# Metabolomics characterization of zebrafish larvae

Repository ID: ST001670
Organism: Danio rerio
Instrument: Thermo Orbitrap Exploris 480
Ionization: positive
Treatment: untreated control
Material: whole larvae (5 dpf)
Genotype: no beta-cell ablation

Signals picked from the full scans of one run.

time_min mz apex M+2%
2.59 239.149 1.2e5 -
2.59 432.280 1.2e5 -
2.59 325.249 1.0e5 -
2.59 557.175 1.0e5 -
2.59 256.175 8.9e4 -
2.59 242.211 8.4e4 -
2.59 871.534 7.1e4 -
2.60 195.123 1.1e5 -
2.61 188.082 6.6e5 -
2.61 850.548 9.5e4 -
2.61 848.543 9.1e4 -
2.62 583.256 5.4e5 -
2.62 256.264 4.6e5 -
2.62 599.504 4.1e5 -
2.62 158.117 3.9e5 -
2.62 888.560 3.7e5 -
2.62 566.336 3.6e5 -
2.62 266.106 3.3e5 -
2.62 811.529 3.2e5 -
2.62 211.133 2.9e5 -
2.62 859.531 2.2e5 -
2.62 265.253 2.2e5 -
2.62 355.070 2.0e5 -
2.62 732.553 1.8e5 -
2.62 581.240 1.8e5 -
2.62 611.504 1.6e5 -
2.62 759.573 1.4e5 -
2.62 214.970 1.0e5 -
2.62 273.135 9.4e4 -
2.62 161.096 9.1e4 -
2.62 748.586 8.4e4 -
2.62 414.306 8.3e4 -
2.62 271.119 7.6e4 -
2.62 637.519 7.1e4 -
2.62 408.115 7.0e4 -
2.64 446.095 3.6e5 -
2.64 354.337 3.3e5 -
2.64 285.221 2.6e5 -
2.64 346.927 1.7e5 -
2.64 510.033 1.6e5 -
